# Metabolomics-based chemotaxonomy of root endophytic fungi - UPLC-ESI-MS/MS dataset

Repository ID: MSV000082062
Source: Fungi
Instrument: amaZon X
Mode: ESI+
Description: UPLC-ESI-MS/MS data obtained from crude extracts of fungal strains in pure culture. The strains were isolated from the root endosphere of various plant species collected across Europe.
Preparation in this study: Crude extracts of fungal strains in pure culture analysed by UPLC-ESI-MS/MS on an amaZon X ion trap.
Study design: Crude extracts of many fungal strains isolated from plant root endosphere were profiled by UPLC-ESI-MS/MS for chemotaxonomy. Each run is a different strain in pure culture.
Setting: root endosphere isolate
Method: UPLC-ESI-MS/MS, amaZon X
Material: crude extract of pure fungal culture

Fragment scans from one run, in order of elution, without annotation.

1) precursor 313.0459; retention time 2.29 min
strong (>30%): 296.1719 295.1997 294.1541 263.0835 257.1901 253.9705 247.9908 237.1598 123.1256 109.0473
medium (5-30%): 311.1812 297.3381 293.1647 292.9526 289.0560 282.8032 282.2400 280.2093 279.1530 277.1345 271.7913 267.8064 253.2156 250.9622 242.0219 234.1469 224.0516 197.9678 186.0531 173.0760 172.2030 151.0447 147.0909 145.0393 125.0634 103.0217

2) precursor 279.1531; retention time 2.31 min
strong (>30%): 264.0925 261.1420 182.1050 180.0490 157.0508
medium (5-30%): 264.9379 262.1969 260.2125 259.0824 248.1263 245.2549 245.0799 243.0884 235.2669 234.1780 233.1464 219.9712 219.0782 217.0880 209.1412 208.1391 191.1154 181.0507 172.0551 171.1913 167.0127 165.2123 154.0233 153.0468 149.9901 149.1210 148.9249 147.9251 137.0471 136.0926 121.1081

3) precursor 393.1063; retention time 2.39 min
strong (>30%): 376.3193 269.1685 268.1367 149.0508
medium (5-30%): 389.8276 379.1150 377.3069 374.1227 373.0600 370.8341 361.8492 352.4343 352.1924 336.2181 335.2128 334.2261 331.0057 324.2406 319.1783 316.8031 309.1048 303.1522 291.2070 289.7643 280.1757 279.0005 276.1782 267.1119 253.1943 251.0368 249.0811 239.1642 173.0996 167.9943 166.9914 149.9826

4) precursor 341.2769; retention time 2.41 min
strong (>30%): 329.0722 323.1010 322.3431 322.1711 320.1207 317.0760 311.1805 305.0878 303.3032 298.9590 296.9905 295.0804 294.2197 285.1089 283.2101 282.2306 281.0689 268.1734 267.2993 265.2988 264.7719 256.9883 251.9827 247.1872 195.0843 149.0865 146.8969 137.1582 125.0564 123.1552 103.1114
medium (5-30%): 329.9878 312.2853 293.9282 151.1784

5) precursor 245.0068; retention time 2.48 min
strong (>30%): 217.0427 215.1045 199.1154 186.1429 120.1190
medium (5-30%): 243.2096 228.1089 227.0839 226.1942 225.1668 219.9592 209.0224 201.0670 197.0527 190.9590 187.0344 174.9282 173.0869 163.1482 160.1157 156.9797 154.0822 152.9594 144.0608 133.1156 124.0812
weak (<5%): 198.0528 178.9623 175.1312 157.1754 143.0846 135.0530 131.0840 111.1197

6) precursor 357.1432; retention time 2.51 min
strong (>30%): 355.4337 340.1250 339.2253 337.1921 283.8858 265.1779 247.2213 245.1162 145.0128 133.0065
medium (5-30%): 355.0411 343.1477 342.7406 341.1061 336.8739 335.8677 334.9283 329.7717 313.0510 263.2312 259.9304 257.1685 251.8343 243.2410 233.9904 228.1168 227.1780 216.9906 202.9906 202.0438 189.1469 176.9904 174.8953 147.1470 145.1873 126.9594

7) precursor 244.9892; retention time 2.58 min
strong (>30%): 225.0432 217.0529 215.0818 120.0610
medium (5-30%): 228.0633 227.0751 226.1493 216.2374 209.1214 201.2232 199.7914 197.1523 187.2122 187.0277 173.1031 169.2095 166.0836 164.9280 161.1155 157.0798 155.1468 147.0533 143.9654 137.0842 134.9253 133.0215 127.1439 107.1088
weak (<5%): 233.1156 227.2856 222.9237 220.9589 216.0403 199.1508 196.9601 103.1154

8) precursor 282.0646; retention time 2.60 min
strong (>30%): 265.1993 247.2060 180.0537
medium (5-30%): 266.1389 263.2520 262.0788 248.2621 191.1019 182.0537 181.0198 163.1112 153.1495 149.0870 139.0816 137.1235 135.1416 109.1479
weak (<5%): 264.2166 260.0748 252.0809 245.1639 241.1797 223.0728 222.0235 198.0279 197.0924 196.0488 192.0807 184.1745 183.1986 179.0401 167.1445 162.0384 155.9962 154.0582 123.1304

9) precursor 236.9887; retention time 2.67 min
strong (>30%): 219.1891 217.9904 212.8974 209.0843 208.0015 206.9973 206.0434 191.0712 189.1833 178.9969 176.0279 173.0847 159.1192 140.9282
medium (5-30%): 222.8027 218.8339 217.0587 204.1472 203.1383 199.1149 193.8114 185.1137 181.1153 180.0524 176.8963 175.1098 170.0843 161.1482 149.1470 133.0979 124.0218 120.0522 117.1157 111.1084 107.0518 105.0800

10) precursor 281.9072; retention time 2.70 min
strong (>30%): 265.1830 247.2181 180.0267
medium (5-30%): 264.1637 263.1923 245.1237 212.1511 203.1396 191.1279 182.0630 181.0932 163.1051 153.0455 149.1307 121.1610
weak (<5%): 273.1781 262.0317 248.1216 247.9610 246.2265 226.2263 211.1540 209.1446 204.9655 201.9188 189.1197 184.1338 165.0928 151.0875 147.0616 142.1612 139.1277 138.0321 135.1269 120.0553 100.1130

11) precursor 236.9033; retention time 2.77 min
strong (>30%): 219.1559 217.1051 211.8455 203.0220 189.0597 179.0934
medium (5-30%): 221.8040 220.1159 219.8756 218.0531 214.9669 208.7818 207.1510 206.8901 199.7720 195.1772 193.1833 193.0261 191.1931 190.8770 189.9646 185.2323 180.9782 176.1425 175.1028 164.9597 162.9314 161.0668 159.0966 123.1123 111.1153

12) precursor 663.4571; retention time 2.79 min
strong (>30%): 608.3119 607.3184 552.2521 551.2592
medium (5-30%): 646.6378 646.1677 636.0848 627.5846 619.0533 602.1238 600.2319 599.8027 598.8606 551.5679 534.3474 496.2146 495.2521
weak (<5%): 647.2918 632.0787 628.8350 625.1324 623.9255 623.6522 619.4300 616.2100 615.8798 609.9592 560.9910 552.9862 551.7687 549.7623 435.0832 410.2404 354.1780 338.2026 337.0900

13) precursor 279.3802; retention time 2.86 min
strong (>30%): 264.0560 180.0341
medium (5-30%): 263.2080 262.2071 261.2363 247.9732 246.0217 245.1351 244.0842 243.0995 236.1289 230.0711 206.9904 192.0797 182.0032 171.0489 166.0743 157.0570 153.0200 149.0872 137.0282
weak (<5%): 218.2411 184.0102 181.0278 179.1152 177.9769 176.9065 174.0844 173.1809 170.0842 153.9904 149.9875 141.9903 139.0553 136.0843 119.0646

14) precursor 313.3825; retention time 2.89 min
strong (>30%): 297.1465 296.1437 295.2536 294.0344 279.1385 270.2020 269.2953 268.1574 257.2610 254.0006 249.9293 248.9126 236.9904 233.2406 226.2248 222.1783 207.0876 199.0844 177.0499 149.1156 137.1392 133.0295 125.1459 123.0837 109.1209
medium (5-30%): 299.3072 298.9902 295.9397 280.0083 243.0532 225.9905 219.9905 211.2406 195.0841 162.9593 160.9282

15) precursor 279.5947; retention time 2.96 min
strong (>30%): 264.0718 180.0521
medium (5-30%): 275.8969 262.0147 261.1310 252.0911 243.0093 219.9512 208.0399 205.0329 202.1530 187.0366 181.9178 177.0495 172.9342 171.1093 160.9499 157.0790 153.0458 140.9753 137.0235
weak (<5%): 247.9956 245.2922 245.0152 222.9866 209.0137 195.1253 186.0498 179.0807 178.0625 158.1024 151.0662 149.0776 148.0081 135.1594 123.0637

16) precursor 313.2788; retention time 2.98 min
strong (>30%): 295.9606 295.2385 294.8357 293.9703 293.2157 280.9280 268.2014 267.0424 258.2189 253.8992 253.0258 219.1862 215.2096 177.0994 163.1537 153.1781 145.1433 133.0778
medium (5-30%): 309.8969 296.2558 294.2332 268.9903 261.1469 257.2539 237.1009 235.9588 206.9914 180.0837 179.1156 177.9780 172.1027 168.0841 149.1782 143.1471 121.1470

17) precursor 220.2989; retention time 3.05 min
strong (>30%): 202.1095 161.1040
medium (5-30%): 199.8915 177.0638 163.1156 159.0217 134.9284
weak (<5%): 204.8013 198.8966 198.2115 178.0532 174.0509 145.0830

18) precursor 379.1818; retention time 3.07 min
strong (>30%): 360.1538 356.7606 335.0892 334.0912 318.9362 253.1614 252.1773 197.1049 195.0820
medium (5-30%): 366.9292 364.0218 363.2195 362.3068 361.9997 349.1478 343.6683 343.1495 333.1147 324.0911 316.2104 293.1995 290.1780 279.3359 268.0583 267.0291 254.0576 251.0587 248.0905 226.1779 223.0426 213.9281 171.0845 159.1161 157.0439 132.9572 123.0884

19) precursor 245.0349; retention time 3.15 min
strong (>30%): 217.0902 215.1266 186.1663 120.0893
medium (5-30%): 227.0057 225.0335 213.0842 209.0709 201.0460 197.2041 188.0863 187.2085 183.1077 173.0360 161.0443 159.0402 151.1430 149.1026 145.1471 144.0465 131.1371
weak (<5%): 227.9272 226.2403 225.9281 221.8038 216.1150 208.0529 199.0841 189.0844 181.8025 171.9901 135.0615 132.1467

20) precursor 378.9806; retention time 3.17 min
strong (>30%): 366.8656 361.8698 361.1667 359.1160 346.9603 339.1553 334.0852 316.7093 306.1880 295.1223 293.1482 279.9283 268.1090 253.1209 252.1542 251.0364 224.0763 215.1158 198.1005 197.1028 193.9283 159.0808
medium (5-30%): 375.9717 375.2401 362.1364 355.9100 333.0516 295.2390 294.0530 278.9760 221.1156 217.1517 217.0104 213.2107 135.0580 133.0637

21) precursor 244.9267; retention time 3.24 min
strong (>30%): 225.0362 217.1006 215.1176 209.0769 202.1157 201.1435 197.1008 186.1994 172.0508 120.1224
medium (5-30%): 242.8894 241.2601 240.8345 227.7718 227.1030 225.1813 216.1468 211.9281 203.2358 203.0531 200.9355 200.0841 199.1783 188.9240 187.1007 179.0220 161.9277 161.1083 158.9283 136.0520 135.0515 131.0164 116.0215

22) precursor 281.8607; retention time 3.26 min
strong (>30%): 265.2435 247.2101 180.0472
medium (5-30%): 263.1427 262.1042 248.1065 245.1475 182.0187 181.0297 177.1651 165.0948 163.0833 153.0529 149.1467 137.1309 135.1101 125.1079 121.0998
weak (<5%): 264.1972 248.9892 231.1326 227.1298 226.1330 193.0396 191.0722 184.0317 183.1608 181.2061 179.1509 175.9939 167.9491 151.0900 148.0458 142.0691 134.8706 123.0680

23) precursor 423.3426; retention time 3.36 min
strong (>30%): 407.1060 406.1119 405.0772 404.3669 403.9950 395.3358 380.9580 379.2906 379.0438 361.9305 358.8676 332.0680 293.0847 281.1641 243.1922 229.9905 184.9030
medium (5-30%): 414.1158 412.4593 404.6879 400.4123 387.2242 382.6815 380.7766 378.2245 374.9633 364.0008 363.1813 360.9904 359.0605 348.4001 313.3361 291.0220 248.9741 231.0841 209.1624

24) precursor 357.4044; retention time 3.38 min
strong (>30%): 313.1613 251.1059 145.0622 133.0825
medium (5-30%): 341.1251 339.8425 339.1847 338.1579 335.0355 323.8969 323.2719 321.1157 297.2363 296.2763 295.8936 295.2437 283.1176 269.2370 268.9370 265.2527 252.0725 243.1035 236.0217 227.0219 215.0167 206.9900 195.0945 190.1076 188.9477 177.1758 171.0436 162.9673 152.0821 151.1008 147.0219 127.0976

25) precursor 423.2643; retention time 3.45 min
strong (>30%): 407.2204 405.2324 404.1059 400.9155 383.0720 381.1024 379.2469 379.0421 361.9875 332.1199 217.8968
medium (5-30%): 418.8584 403.7960 399.7614 391.9845 381.2426 378.1575 362.1888 361.0174 360.3031 357.0061 350.1711 345.8809 331.9367 314.1465 311.0852 309.9932 308.0217 299.8968 277.0402 265.2204 252.1788 247.0822 240.1466 233.0220 133.0638

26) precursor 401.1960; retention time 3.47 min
strong (>30%): 357.1394 313.1530 295.0998 251.0971 207.0548 177.0665 145.0733 133.0777
medium (5-30%): 399.2733 384.0729 383.1989 339.0900 337.9759 314.0394 297.9286 239.0995 221.1000 215.0841 201.1039 195.0669 189.0736 171.0261 163.0881 147.0907 134.0858 130.9966
weak (<5%): 358.1516 354.8046 276.0949 225.0850 217.0167 208.0667 196.0830 172.0493 154.0706 146.0491

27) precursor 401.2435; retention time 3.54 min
strong (>30%): 357.1575 313.1600 295.0967 251.0706 207.0877 195.0729 189.0167 177.0567 145.0294 133.0766
medium (5-30%): 389.0970 383.0982 378.8671 356.0063 339.1149 239.1929 233.0523 215.0788 200.9873 162.9634 151.0832 147.0583 134.1120
weak (<5%): 384.8952 373.0532 365.1510 314.0112 269.1288 238.1156 220.9593 208.0932 171.1383 169.9743 164.0716 157.0784 127.0404

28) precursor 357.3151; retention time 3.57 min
strong (>30%): 339.1027 251.1115 207.0249 195.1151 177.0868 145.0415 133.0750
medium (5-30%): 355.2719 350.0847 342.9284 341.0593 340.2740 340.0712 339.2578 321.2656 313.1727 309.9810 301.8654 295.0456 278.9203 269.1359 265.0837 263.1136 245.0735 201.1003 189.0769 163.1425 151.0394 134.0506 131.0456 127.1005
weak (<5%): 312.9006 312.0284 257.2094 215.0874 207.9828

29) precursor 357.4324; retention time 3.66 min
strong (>30%): 339.0798 251.1040 189.0227 145.0819 133.0749
medium (5-30%): 341.8650 341.1793 340.1715 338.1283 336.8343 324.1617 314.1505 313.1292 312.9183 311.9633 295.1338 293.9594 269.2178 269.0495 266.2102 244.2094 239.0219 217.1154 207.0922 195.0227 181.1425 177.0493 171.1657 164.8967 164.1467 163.1723 156.0844 151.0713 146.0245 134.1392 100.9765

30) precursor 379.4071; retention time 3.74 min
strong (>30%): 375.7852 374.9528 361.3314 361.1551 357.9694 353.9911 352.1473 350.9073 349.4279 344.3085 338.1210 337.1469 336.0618 334.0837 323.9907 319.8672 318.1302 316.1158 309.9280 307.8378 305.0531 297.3049 295.1333 282.1802 278.1103 270.9906 262.8655 262.1777 253.1827 252.1574 199.0452 197.1472 147.0218 120.0217
medium (5-30%): 350.2410 334.9969
